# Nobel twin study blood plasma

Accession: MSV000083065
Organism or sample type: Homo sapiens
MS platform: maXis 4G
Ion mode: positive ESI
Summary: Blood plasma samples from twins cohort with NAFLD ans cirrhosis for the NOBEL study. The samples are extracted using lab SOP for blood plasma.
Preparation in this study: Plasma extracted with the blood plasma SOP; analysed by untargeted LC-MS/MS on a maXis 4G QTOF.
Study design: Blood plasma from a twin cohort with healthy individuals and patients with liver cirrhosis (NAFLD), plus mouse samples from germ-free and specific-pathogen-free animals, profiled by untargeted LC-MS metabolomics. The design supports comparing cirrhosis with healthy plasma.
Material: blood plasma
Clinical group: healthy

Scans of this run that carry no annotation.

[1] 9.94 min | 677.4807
major (over 33%): 677.4841
moderate (8 to 33%): 184.0737
minor (up to 8%): 123.0391 124.9986 223.9174 260.8509 343.1932 535.3907 572.5051 675.4771

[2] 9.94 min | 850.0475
major (over 33%): 184.0735 808.0013
moderate (8 to 33%): 675.9730 850.0516
minor (up to 8%): 247.0042 319.9336 431.9520 449.9600 563.9649 808.9758

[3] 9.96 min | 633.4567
major (over 33%): 633.4556
moderate (8 to 33%): 184.0716
minor (up to 8%): 198.0128 331.8004 341.1063 343.1375 386.7349 468.4232 537.6176 631.3194

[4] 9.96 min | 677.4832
major (over 33%): 184.0733 677.4810
minor (up to 8%): 98.9767 185.0743 209.0707 211.2070 367.2859 438.8679 505.8540 616.4548

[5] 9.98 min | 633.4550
major (over 33%): 633.4554
moderate (8 to 33%): 184.0756
minor (up to 8%): 185.0755 305.2562 330.9276 341.9686 443.3109 532.3606 589.2883 631.1896

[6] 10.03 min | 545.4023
major (over 33%): 375.1737 487.2978 545.4046
moderate (8 to 33%): 263.0467 319.1099 376.1732 431.2358 488.2951
minor (up to 8%): 320.1125 393.1830

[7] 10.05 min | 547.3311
major (over 33%): 263.0472 319.1094 375.1694 431.2339 487.2985 545.3981
moderate (8 to 33%): 264.0441 376.1776 488.3049 537.0045

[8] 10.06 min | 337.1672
major (over 33%): 337.1696
moderate (8 to 33%): 154.9660 170.9943 174.9903 185.0127 189.0055 203.0209 225.0443 335.1555
minor (up to 8%): 169.0112

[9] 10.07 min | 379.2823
major (over 33%): 379.2830
moderate (8 to 33%): 83.0841 184.0736 337.1661 337.2046
minor (up to 8%): 194.0973 333.8009 338.1740 338.7447 377.3077

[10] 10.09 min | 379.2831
major (over 33%): 125.0069 174.9932 184.0755 337.1643
moderate (8 to 33%): 131.0001 229.0772 255.0008 277.1329 317.1293 357.1925

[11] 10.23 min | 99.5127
major (over 33%): 88.0041 97.0094 98.0069
moderate (8 to 33%): 78.9996 79.9966 89.0029
minor (up to 8%): 83.9972 87.0028 88.0320 97.0333

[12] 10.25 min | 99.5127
major (over 33%): 88.0054 97.0101
moderate (8 to 33%): 78.9989 89.0029 98.0089
minor (up to 8%): 79.9956 83.9975 96.0121

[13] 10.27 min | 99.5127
major (over 33%): 88.0043 97.0094
moderate (8 to 33%): 78.9988 87.0058 89.0025 98.0079
minor (up to 8%): 79.0177 80.9979

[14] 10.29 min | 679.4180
major (over 33%): 184.0742 679.4178
minor (up to 8%): 86.0967 87.1011 124.9997 165.8253 185.0783 191.1838 677.4359 677.4979

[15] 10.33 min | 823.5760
major (over 33%): 184.0738 823.5736
moderate (8 to 33%): 124.9996 185.0775 820.6063 820.6423
minor (up to 8%): 171.7990 184.0432 222.0909 294.1436

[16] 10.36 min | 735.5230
major (over 33%): 184.0733
moderate (8 to 33%): 735.5207
minor (up to 8%): 86.0954 125.0020 185.0753 732.6072 733.6132

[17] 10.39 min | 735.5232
major (over 33%): 184.0739 735.5204
moderate (8 to 33%): 185.0764 733.6206
minor (up to 8%): 124.9999 186.0843 731.6087 732.6124

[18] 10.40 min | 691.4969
major (over 33%): 691.4990
moderate (8 to 33%): 184.0739
minor (up to 8%): 83.0481 385.8925 409.7881 427.1257 464.3592 534.2567 595.3346 604.4146

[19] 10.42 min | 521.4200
major (over 33%): 91.0566 95.0884 111.1218 184.0723 391.3549 500.7342 501.3095 503.4035 519.4094 521.4169

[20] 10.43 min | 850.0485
major (over 33%): 184.0750 808.0006
moderate (8 to 33%): 245.9414 675.9962 809.0018 850.0460
minor (up to 8%): 212.9139 228.9095 234.9658 238.9588

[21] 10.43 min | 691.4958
major (over 33%): 691.4966
moderate (8 to 33%): 184.0729
minor (up to 8%): 119.0865 183.0649 253.1061 255.2139 400.1993 434.2559 530.3953 618.5867

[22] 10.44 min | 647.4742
major (over 33%): 647.4725
moderate (8 to 33%): 184.0750
minor (up to 8%): 80.9481 178.1004 250.1879 349.1695 366.1557 378.1715 446.8364 543.9384

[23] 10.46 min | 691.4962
major (over 33%): 184.0755 691.4979
moderate (8 to 33%): 116.9627 125.0014 144.0350 185.0777
minor (up to 8%): 185.0077 193.0490 357.8961 411.1168

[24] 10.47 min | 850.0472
major (over 33%): 184.0740 808.0021
moderate (8 to 33%): 246.9170 543.9534 675.9830 809.0009 850.0520
minor (up to 8%): 125.0007 228.9154 299.9345

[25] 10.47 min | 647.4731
major (over 33%): 184.0737 647.4702
moderate (8 to 33%): 185.0786
minor (up to 8%): 86.0966 125.0036 166.0609 310.1661 382.2179 558.3955 606.5862

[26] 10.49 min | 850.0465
major (over 33%): 807.9996
moderate (8 to 33%): 184.0733 675.9787 809.0092
minor (up to 8%): 197.0794 216.9503 227.9283 245.9353 248.9152 810.0273

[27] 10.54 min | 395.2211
major (over 33%): 174.9936 331.1792 349.1903 367.1997
moderate (8 to 33%): 173.0103 184.0715 313.1763 351.1881 369.1961 372.1972

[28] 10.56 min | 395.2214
major (over 33%): 184.0737 185.0070 187.0310 349.1913 367.2003
moderate (8 to 33%): 189.0043 331.1816 369.1949 372.2040 393.1844

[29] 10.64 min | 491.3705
major (over 33%): 491.3705
moderate (8 to 33%): 121.0643 149.0982 177.0200 211.0109 303.2273 314.1849 429.2734 444.2087 467.8369

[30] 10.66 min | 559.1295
major (over 33%): 559.1310
moderate (8 to 33%): 184.0737 185.0823 191.1667 194.1042 282.0539 299.0628 393.2422 503.1505 556.3361

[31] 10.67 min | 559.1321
major (over 33%): 559.1307
moderate (8 to 33%): 277.1451 537.0004
minor (up to 8%): 184.0840 223.0748 255.1255 257.9622 283.1022 420.2774 445.3551

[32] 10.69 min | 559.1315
major (over 33%): 559.1327
moderate (8 to 33%): 374.0999
minor (up to 8%): 133.0835 182.1266 203.0577 281.1638 285.9929 357.0615 478.3111 490.3510

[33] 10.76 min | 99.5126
major (over 33%): 88.0051 97.0103 98.0069
moderate (8 to 33%): 78.9993 89.0020

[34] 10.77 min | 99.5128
major (over 33%): 88.0049 89.0015 97.0100
moderate (8 to 33%): 78.9980 87.9640 98.0070
minor (up to 8%): 79.9976 83.9977 90.0719 97.0315

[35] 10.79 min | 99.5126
major (over 33%): 88.0045 89.0035 97.0096
moderate (8 to 33%): 78.9987 98.0057
minor (up to 8%): 79.9971 97.9530

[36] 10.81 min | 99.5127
major (over 33%): 88.0041 97.0097 98.0068
moderate (8 to 33%): 78.9989 79.9972 89.0033

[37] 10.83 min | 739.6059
major (over 33%): 381.2988
moderate (8 to 33%): 184.0735 382.3013
minor (up to 8%): 185.0787

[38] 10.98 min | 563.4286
major (over 33%): 339.2543 563.4258
moderate (8 to 33%): 161.1279 184.0746 283.1902 340.2480 377.6945 528.1855 560.3742 561.4055

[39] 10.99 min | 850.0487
major (over 33%): 184.0742 807.9999
moderate (8 to 33%): 809.0115 850.0480
minor (up to 8%): 220.9686 245.9348 248.9159 299.9219 563.9772 675.9907

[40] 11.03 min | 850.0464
major (over 33%): 808.0059
moderate (8 to 33%): 175.9904 184.0749 246.9178 675.9787 809.0032
minor (up to 8%): 124.9978 227.9209 228.9143 563.9658

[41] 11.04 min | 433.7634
major (over 33%): 163.0174 184.0729 189.0061 211.0286
moderate (8 to 33%): 86.0961 136.9997 140.9874 167.0128 361.1664 362.1699

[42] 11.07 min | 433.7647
major (over 33%): 184.0735
moderate (8 to 33%): 163.0151 166.0655 167.0010 189.0057 203.0186 211.0299 229.0392 358.1799 361.1711

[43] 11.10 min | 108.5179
major (over 33%): 97.0101 106.0152
moderate (8 to 33%): 79.9987 88.0039 98.0124

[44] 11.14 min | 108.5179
major (over 33%): 97.0104 98.0158 106.0133
moderate (8 to 33%): 78.8723 79.0002 86.0058 88.0036 89.0049 95.0136 98.9990

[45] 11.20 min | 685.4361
major (over 33%): 184.0731 685.4376
moderate (8 to 33%): 184.0287 237.1103 354.2834 675.5460
minor (up to 8%): 299.0713 327.2939 337.1296 514.2291

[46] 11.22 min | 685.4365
major (over 33%): 184.0731 685.4325
moderate (8 to 33%): 120.0829 125.0008 185.0802 353.2773 361.1820 578.5192 682.3539 683.2753

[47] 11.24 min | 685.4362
major (over 33%): 184.0742 685.4404
moderate (8 to 33%): 346.1726 353.2813 616.4252 682.7579
minor (up to 8%): 369.1585 440.1985 452.2356 521.7900

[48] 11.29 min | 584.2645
major (over 33%): 299.1396
moderate (8 to 33%): 286.1300 300.1428 584.2723
minor (up to 8%): 211.1274 213.1006 257.1295 271.1133 271.1411 287.1359

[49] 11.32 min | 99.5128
major (over 33%): 88.0046 97.0102
moderate (8 to 33%): 79.0000 83.9976 89.0015 98.0090
minor (up to 8%): 79.9962 97.0981

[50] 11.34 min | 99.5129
major (over 33%): 88.0047 97.0104 98.0084
moderate (8 to 33%): 79.0014 89.0029 96.9835
minor (up to 8%): 92.9467

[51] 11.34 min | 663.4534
major (over 33%): 184.0732 327.0800 383.1430 439.2079 495.2693 551.3315 607.3896 607.4190 608.3921 663.4512

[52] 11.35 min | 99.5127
major (over 33%): 88.0051 97.0099
moderate (8 to 33%): 78.9986 89.0023 98.0077

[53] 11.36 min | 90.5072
major (over 33%): 88.0052
minor (up to 8%): 79.9954

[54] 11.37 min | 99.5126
major (over 33%): 88.0044 97.0102 98.0081
moderate (8 to 33%): 78.9992 89.0020
minor (up to 8%): 83.9974

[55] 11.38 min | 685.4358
major (over 33%): 685.4315
moderate (8 to 33%): 184.0735
minor (up to 8%): 125.0019 165.0084 185.0758 291.1284 326.1310 383.1371 398.1801 615.5906

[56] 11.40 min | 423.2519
major (over 33%): 158.9939 173.0130 341.2021 359.2082 360.2199 377.2184 395.2341 397.2283 400.2302
moderate (8 to 33%): 361.2104

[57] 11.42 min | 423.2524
major (over 33%): 341.1952 359.2110 361.2075 377.2242 395.2281 397.2293 400.2396
moderate (8 to 33%): 174.9944 189.0050 379.2172

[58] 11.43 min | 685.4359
major (over 33%): 685.4360
minor (up to 8%): 109.0639 151.0504 179.1076 184.0740 353.2841 392.2599 445.1164 478.3318 559.8015

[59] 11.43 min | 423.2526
major (over 33%): 185.0137 189.0065 341.1993 359.2110 377.2213 379.2159 395.2290
moderate (8 to 33%): 158.9925 397.2261 400.2366

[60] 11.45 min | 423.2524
major (over 33%): 189.0093 377.2191 395.2319
moderate (8 to 33%): 116.9702 185.0724 191.0005 341.2045 359.2092 379.2165 397.2292

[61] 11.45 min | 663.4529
major (over 33%): 327.0755 439.2052 495.2652 607.3878 663.4451
moderate (8 to 33%): 383.1461 496.2666 551.3326 552.3306 608.3931

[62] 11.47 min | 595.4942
major (over 33%): 97.0998 135.1144 263.2372 361.1618 391.3593 435.3531 478.3282 506.3582 559.4788 577.4826

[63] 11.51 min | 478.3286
major (over 33%): 478.3262
moderate (8 to 33%): 86.0971 147.0820 181.0844 207.9264 255.0405 293.1429 335.0367 377.2619 435.0013

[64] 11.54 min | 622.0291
major (over 33%): 622.0270
moderate (8 to 33%): 540.0079 618.4811 619.4852
minor (up to 8%): 190.9706 194.9695 241.0594 475.9905 477.9991 558.0135

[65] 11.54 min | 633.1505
major (over 33%): 633.1500
moderate (8 to 33%): 184.0747 356.0702 357.0697 372.0940 631.3392
minor (up to 8%): 267.0005 301.0651 373.0942 527.3338

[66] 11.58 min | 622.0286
major (over 33%): 622.0305
moderate (8 to 33%): 184.0751 247.9304 540.0044 618.4715 619.4839
minor (up to 8%): 243.9369 248.9225 455.9937 477.9923

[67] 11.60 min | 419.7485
major (over 33%): 86.0968 184.0727 191.0380
moderate (8 to 33%): 154.9994 176.9919 181.0267 211.0262 264.0728 358.1726 362.1814

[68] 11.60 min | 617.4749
major (over 33%): 617.4739
moderate (8 to 33%): 337.2385 455.9945 477.9850 540.0028 558.0112 615.4611
minor (up to 8%): 184.0725 186.9636 475.9917

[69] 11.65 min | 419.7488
major (over 33%): 184.0744
moderate (8 to 33%): 86.0972 125.0009 163.0141 177.0219 181.0171 211.0275 229.0363 361.1729 363.1600

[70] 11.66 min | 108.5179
major (over 33%): 97.0108 106.0168
moderate (8 to 33%): 79.0002 79.1051 79.9964 88.0013 98.0141
minor (up to 8%): 80.0456 90.9371

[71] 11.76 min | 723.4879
major (over 33%): 383.1409 439.2000 495.2644 551.3306 663.4508 664.4609 685.4376 686.4395
moderate (8 to 33%): 327.0750 496.2708

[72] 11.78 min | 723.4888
major (over 33%): 327.0797 383.1420 439.2053 495.2673 551.3298 663.4554 664.4577 685.4341 686.4454
moderate (8 to 33%): 184.0735

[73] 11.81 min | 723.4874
major (over 33%): 327.0771 383.1405 439.2047 495.2701 551.3331 663.4549 664.4572 685.4318 686.4383
moderate (8 to 33%): 184.0736

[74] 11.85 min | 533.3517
major (over 33%): 249.0681 305.1299 361.1931 473.3196
moderate (8 to 33%): 250.0720 362.1971 417.2571 474.3236 495.3000 496.3023

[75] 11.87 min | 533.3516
major (over 33%): 249.0685 305.1306 361.1927 473.3166 474.3223 495.2997
moderate (8 to 33%): 362.1970 417.2572 475.3246 496.3063

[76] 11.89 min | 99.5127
major (over 33%): 88.0045 97.0108 98.0079
moderate (8 to 33%): 79.0008 89.0043
minor (up to 8%): 86.9426 91.9869

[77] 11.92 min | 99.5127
major (over 33%): 88.0042 97.0099 98.0092
moderate (8 to 33%): 78.9991 84.9463
minor (up to 8%): 86.9407 88.0260 89.0044 97.9553

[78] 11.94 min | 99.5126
major (over 33%): 88.0045 97.0101 98.0081
moderate (8 to 33%): 78.9988 89.0025
minor (up to 8%): 84.9939 89.0750

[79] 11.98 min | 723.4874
major (over 33%): 383.1401 439.2031 495.2663 551.3289 663.4532 664.4575 685.4364
moderate (8 to 33%): 327.0779 607.3951 686.4400

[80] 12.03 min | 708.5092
major (over 33%): 184.0744 327.0809 495.2676 663.4614 664.4576
moderate (8 to 33%): 383.1365 439.2026 551.3209 608.3965 708.5123

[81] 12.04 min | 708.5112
major (over 33%): 184.0736 327.0797 439.2059 495.2692 496.2779 551.3298 663.4545 664.4491 708.5073
moderate (8 to 33%): 607.3872

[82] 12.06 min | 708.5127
major (over 33%): 184.0740 327.0786 383.1421 439.2055 495.2643 496.2646 551.3292 663.4526 664.4543 708.5170

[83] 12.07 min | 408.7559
major (over 33%): 125.0012 163.0158 184.0744 185.0107 187.0107 189.0077 203.0211 264.2727 336.1811 339.1818

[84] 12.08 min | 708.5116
major (over 33%): 184.0729 439.2058 495.2625 551.3263 552.3365 663.4501 664.4541 708.5178
moderate (8 to 33%): 496.2739 607.3939

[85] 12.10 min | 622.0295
major (over 33%): 619.4951 622.0321
moderate (8 to 33%): 339.2518 540.0085 620.4963
minor (up to 8%): 247.9319 267.9389 413.9783 477.9874 558.0161

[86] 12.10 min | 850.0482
major (over 33%): 184.0732 808.0029
moderate (8 to 33%): 185.0776 809.0045
minor (up to 8%): 86.0981 236.9630 245.9346 299.9325 577.5204 832.5933

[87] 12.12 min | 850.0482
major (over 33%): 184.0750 808.0008
moderate (8 to 33%): 809.0025 850.0438
minor (up to 8%): 185.0782 245.9366 299.9276 320.9187 675.9811 810.0062

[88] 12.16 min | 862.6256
major (over 33%): 184.0749 264.2705 520.5090
moderate (8 to 33%): 265.2715 283.9987 521.5074 599.5002 603.5347 844.6038 845.6241

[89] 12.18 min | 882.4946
major (over 33%): 184.0737 305.9804 306.9820 880.4849 882.4844
moderate (8 to 33%): 284.0037 478.3336 527.1625 577.5319 627.5651

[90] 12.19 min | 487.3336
major (over 33%): 132.1034 184.0733 263.0789 319.1447 375.2115 431.2783 485.3462
moderate (8 to 33%): 99.0445 176.9817 191.0701

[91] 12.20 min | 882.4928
major (over 33%): 305.9814 882.4929
moderate (8 to 33%): 104.1084 184.0754 284.0181 289.9928 306.9868 627.5359 843.9869 880.4843

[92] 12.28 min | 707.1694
major (over 33%): 184.0732 707.1657
moderate (8 to 33%): 225.0481 357.0793 361.0269 495.2727 551.3345 663.4590 704.5807 705.5870

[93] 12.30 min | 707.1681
major (over 33%): 184.0745 663.4570 707.1702
moderate (8 to 33%): 125.0000 185.0787 495.2698 579.9793 664.4589 703.5613 704.5856

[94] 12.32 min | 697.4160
major (over 33%): 184.0731 697.4122
moderate (8 to 33%): 125.0044
minor (up to 8%): 86.0965 167.1073 179.0282 184.9789 185.0746 297.1287 299.0575

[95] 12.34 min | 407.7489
major (over 33%): 163.0162 184.0747 189.0064 337.1664
moderate (8 to 33%): 124.9968 170.9918 174.9904 191.0034 339.1704 407.7537

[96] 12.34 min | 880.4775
major (over 33%): 184.0728 305.9807 880.4773
moderate (8 to 33%): 104.1064 478.3262
minor (up to 8%): 124.9996 303.9815 502.3327 600.2350 878.4919

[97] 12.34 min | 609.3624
major (over 33%): 609.3646
moderate (8 to 33%): 117.9934 123.0410 181.0387 184.0420 203.0078 217.0377 237.1129
minor (up to 8%): 162.9113 271.1668

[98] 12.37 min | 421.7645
major (over 33%): 85.1041 86.0959 125.0000 149.0265 184.0730 189.0034 213.0483 239.0595 337.1706 338.1694

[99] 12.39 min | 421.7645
major (over 33%): 86.0979 124.9996 181.0281 184.0698 189.0072 225.0366 337.1658 338.1669 339.1644
moderate (8 to 33%): 149.0255

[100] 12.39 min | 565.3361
major (over 33%): 565.3348
moderate (8 to 33%): 282.2772 310.3032 562.4901
minor (up to 8%): 114.1019 281.2917 307.1711 495.2603 521.1161 545.4869

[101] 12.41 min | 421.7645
major (over 33%): 86.0976 184.0748 337.1658 339.1657
moderate (8 to 33%): 149.0246 163.0156 181.0226 192.0092 199.0044 341.1647

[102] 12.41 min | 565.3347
major (over 33%): 565.3370
moderate (8 to 33%): 83.0864 119.0027 127.1164 266.9947 282.2749 562.4926 562.5401 563.3411
minor (up to 8%): 144.1055

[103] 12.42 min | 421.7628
major (over 33%): 125.0005 149.0216 163.0116 167.0131 184.0709 187.0121 203.0208 334.1670 337.1685 339.1676

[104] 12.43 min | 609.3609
major (over 33%): 609.3623
minor (up to 8%): 123.0445 123.0818 211.0918 252.8672 367.1111 415.1959 478.2572 607.3022 607.4946

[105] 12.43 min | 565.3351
major (over 33%): 565.3372
moderate (8 to 33%): 109.1006 282.2762 310.3076 311.3146
minor (up to 8%): 125.0084 137.0612 161.9822 178.1657 219.2145

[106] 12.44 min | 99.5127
major (over 33%): 88.0046 97.0099
moderate (8 to 33%): 89.0037 98.0075
minor (up to 8%): 78.9988 83.9971

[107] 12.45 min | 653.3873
major (over 33%): 653.3831
moderate (8 to 33%): 184.0716
minor (up to 8%): 115.9455 282.2815 295.3022 321.1675 369.2000 373.1859 391.1987 403.1815

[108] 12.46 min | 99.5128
major (over 33%): 88.0045 97.0097 98.0067
moderate (8 to 33%): 78.9963 79.9984
minor (up to 8%): 83.9990 96.9827

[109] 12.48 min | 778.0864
major (over 33%): 184.0741
moderate (8 to 33%): 146.9830
minor (up to 8%): 86.0969 124.9998 185.0757 693.9936

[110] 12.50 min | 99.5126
major (over 33%): 88.0051 89.0028 97.0089 98.0074
moderate (8 to 33%): 83.9977
minor (up to 8%): 78.9991 79.9948 84.9444

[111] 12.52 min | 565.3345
major (over 33%): 565.3340
moderate (8 to 33%): 282.2772 563.4051
minor (up to 8%): 149.0978 184.0748 284.1183 310.3178 324.3281 328.3383 489.8451

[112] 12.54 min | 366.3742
major (over 33%): 366.3731
moderate (8 to 33%): 97.1022 125.0201 135.1142 175.0226 177.1724 204.0945 219.1342 331.3347 350.3513

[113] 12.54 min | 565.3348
major (over 33%): 565.3353
moderate (8 to 33%): 310.3163 506.3566
minor (up to 8%): 123.0480 267.1239 282.2824 283.2852 308.3012 433.7546 545.5050

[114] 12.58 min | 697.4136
major (over 33%): 184.0746 697.4151
minor (up to 8%): 86.8929 95.0883 126.9784 263.0883 264.2700 279.1710 639.1383 670.8010

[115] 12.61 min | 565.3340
major (over 33%): 565.3370
minor (up to 8%): 101.0727 191.0320 227.0860 271.8331 282.2800 299.1083 300.3167 308.2931 563.5578

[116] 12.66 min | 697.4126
major (over 33%): 184.0728 264.2687 697.4138
moderate (8 to 33%): 283.2791 520.5172 521.5096 682.5590
minor (up to 8%): 125.0009 271.1433 502.4904

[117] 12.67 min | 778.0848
major (over 33%): 184.0741
moderate (8 to 33%): 125.0004 146.9825 693.9958
minor (up to 8%): 185.0771 736.0398

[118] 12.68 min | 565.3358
major (over 33%): 565.3368
moderate (8 to 33%): 310.3105
minor (up to 8%): 90.0547 118.0859 282.2784 329.2320 391.2226 503.4333 545.4871 562.5458
